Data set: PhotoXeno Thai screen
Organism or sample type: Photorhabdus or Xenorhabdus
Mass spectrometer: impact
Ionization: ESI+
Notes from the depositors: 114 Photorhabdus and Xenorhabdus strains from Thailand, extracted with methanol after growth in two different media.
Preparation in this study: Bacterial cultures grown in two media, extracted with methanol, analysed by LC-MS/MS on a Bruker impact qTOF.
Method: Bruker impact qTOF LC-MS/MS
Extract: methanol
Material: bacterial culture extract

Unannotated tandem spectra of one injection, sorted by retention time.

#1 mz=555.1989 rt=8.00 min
m/z (Th)     I
=========================
102.0664     87.0
111.0725     7.2
115.0754     3.7
117.0905     14.7
124.0796     60.2
131.0692     9.1
133.0851     100.0
134.0893     6.0
137.0615     4.5
144.0764     18.7
146.0932     32.5
155.0984     17.0
166.0898     14.3
168.1081     9.9
169.1075     3.1
175.0978     3.2
177.1120     33.2
188.1022     7.3
193.1101     4.0
210.1165     4.5
221.1378     5.3
265.1658     3.7
326.2410     3.6
555.2060     3.8

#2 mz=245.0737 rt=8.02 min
m/z (Th)     I
=========================
98.0591      22.6
99.0483      13.0
100.0766     16.9
103.0541     22.6
104.0579     15.9
105.0419     16.3
105.0710     13.0
109.0969     15.6
115.0519     50.1
117.0569     17.9
120.0796     60.8
130.0640     50.8
132.0800     16.9
133.0084     40.5
134.0176     20.9
141.0695     16.9
144.0805     24.3
145.0890     20.3
151.0035     14.6
154.0713     25.9
155.8897     15.3
156.0931     22.3
161.0073     13.0
170.0960     24.9
172.1114     100.0
200.1050     20.3
201.1133     19.3
230.0625     54.8

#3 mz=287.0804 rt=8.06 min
m/z (Th)     I
=========================
172.0224     12.6
211.1443     3.4
226.0202     14.2
227.0267     13.8
228.2312     8.4
235.0896     3.4
245.1078     3.8
253.0427     59.5
254.0501     49.6
255.0523     9.6
256.0471     4.0
269.0745     100.0
270.0782     18.2
271.0711     7.0
284.2368     3.1

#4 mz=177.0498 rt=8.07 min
m/z (Th)     I
=========================
97.9906      11.1
101.0015     27.9
102.0058     10.2
103.0518     8.2
105.0422     10.2
106.9982     12.8
108.0658     9.5
109.0988     7.9
115.0540     15.1
116.0545     8.2
117.0567     9.2
117.0721     15.4
118.0503     17.1
120.0788     10.5
121.0286     44.3
122.0846     26.9
128.0595     17.7
128.1409     10.5
128.9535     9.2
130.0632     21.0
138.9657     7.9
147.0925     8.5
149.0225     100.0
150.0243     7.9
150.9492     9.2
151.0354     9.5
152.0304     14.8
160.0389     8.5

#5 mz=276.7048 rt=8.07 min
m/z (Th)     I
=========================
105.0324     10.9
115.0525     12.1
117.0166     3.1
121.0637     8.8
128.0609     3.1
142.0424     3.7
146.0042     3.1
155.0606     8.0
178.0765     8.5
184.0775     3.1
189.0720     3.8
190.0780     12.7
191.0853     53.9
192.0935     78.4
197.1273     5.5
202.0768     16.9
202.9831     3.1
203.0848     51.4
204.0937     8.3
205.1021     13.1
215.1206     3.5
219.0802     9.1
220.0881     100.0
221.0887     3.8
230.0950     16.6
231.0987     4.1
235.1124     6.4
251.1272     3.1

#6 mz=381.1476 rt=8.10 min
m/z (Th)     I
=========================
105.0329     7.6
109.0251     7.9
120.0801     12.1
121.0101     4.8
130.0693     5.3
151.0017     5.2
157.0714     5.3
161.0569     11.7
170.0961     10.8
190.1238     5.0
195.0634     38.0
198.0890     5.1
205.0983     8.8
209.0797     29.8
210.0866     7.6
213.9590     5.6
216.1044     6.9
221.0964     7.4
233.1044     5.5
236.0282     7.6
257.1966     7.5
274.0060     5.5
281.1011     38.8
282.0999     5.3
295.1150     100.0
295.1477     5.3
296.1158     6.2
381.1520     69.7

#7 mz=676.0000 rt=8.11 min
m/z (Th)     I
=========================
99.0792      4.1
102.0661     55.0
111.0721     3.3
113.0586     4.2
115.0741     4.0
117.0905     12.3
124.0799     49.0
131.0692     6.4
133.0851     100.0
134.0893     5.3
142.0252     5.0
144.0761     14.3
146.0928     29.2
149.0856     4.6
155.0982     15.3
159.1012     3.3
166.0899     17.7
168.1068     12.6
177.1124     40.6
178.1163     3.7
188.1031     7.7
190.1201     5.8
199.1249     4.9
210.1150     7.0
221.1382     10.4
232.1302     3.7
237.1397     3.1
326.2454     3.8

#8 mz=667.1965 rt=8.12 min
m/z (Th)     I
=========================
99.0794      4.9
102.0661     66.4
113.0584     6.1
115.0736     5.1
117.0901     18.8
124.0799     52.8
131.0689     6.6
133.0853     100.0
134.0887     6.0
142.0247     6.5
144.0761     17.9
146.0933     25.3
155.0979     12.3
166.0898     11.1
168.1068     6.9
175.0965     3.7
177.1126     34.3
188.1040     7.6
190.1189     3.1
199.1254     6.9
210.1165     4.0
221.1385     8.4
232.1289     5.1
254.1432     4.7

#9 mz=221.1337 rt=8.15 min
m/z (Th)     I
=========================
98.9350      9.3
100.9123     10.5
100.9325     12.2
102.9105     14.3
102.9886     9.0
105.0332     11.7
107.0862     9.0
116.0490     10.8
118.9233     8.5
120.0778     8.7
121.0279     28.3
121.0639     12.5
133.0100     13.1
134.9545     10.5
134.9800     10.8
146.0611     12.2
149.0220     80.8
150.0271     12.0
152.0892     11.4
178.1208     8.5
181.0107     9.3
189.0703     9.0
190.0760     18.1
191.0846     100.0
192.0932     38.8
193.0989     8.5
201.0975     9.6
202.0767     21.9

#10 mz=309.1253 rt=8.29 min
m/z (Th)     I
=========================
100.0744     24.5
103.0531     100.0
105.0327     38.0
105.0688     25.0
121.0052     16.8
125.0054     20.7
126.0549     35.6
129.0692     32.2
131.0491     46.7
136.9738     83.7
140.9935     16.8
147.0817     23.1
150.9847     29.3
152.9429     32.7
154.9405     23.1
154.9846     31.2
158.9779     18.3
166.0774     27.4
172.0762     17.3
173.0272     17.3
173.0829     27.4
181.0991     17.3
204.0803     20.7
213.0463     20.7
223.0969     37.5
225.0046     28.4
247.1077     20.2
288.0796     20.7

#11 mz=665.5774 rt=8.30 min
m/z (Th)     I
=========================
99.0793      8.8
102.0661     51.2
111.0719     3.8
113.0580     4.9
115.0745     4.7
117.0901     15.1
124.0796     60.3
131.0690     6.5
133.0852     100.0
134.0890     7.0
144.0762     20.8
146.0930     29.3
155.0987     15.3
166.0896     20.2
168.1067     12.3
177.1121     37.8
178.1119     4.2
188.1032     14.0
190.1208     4.0
199.1249     3.3
210.1163     7.8
221.1382     9.3
232.1306     6.5
254.1419     3.6
665.5755     4.2

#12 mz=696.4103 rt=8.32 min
m/z (Th)     I
=========================
99.0792      10.1
102.0663     51.1
111.0720     3.2
113.0590     5.8
115.0746     4.0
117.0897     14.2
124.0799     53.2
131.0698     5.9
133.0852     100.0
134.0889     5.4
144.0766     27.7
146.0934     29.8
155.0981     14.1
166.0892     19.0
168.1072     9.9
175.0954     4.4
177.1120     41.3
188.1029     15.3
190.1200     4.8
193.1117     3.5
199.1256     4.3
210.1156     12.0
221.1190     4.4
221.1385     9.1
232.1284     8.1
254.1417     5.9
265.1634     4.4
692.3961     4.0
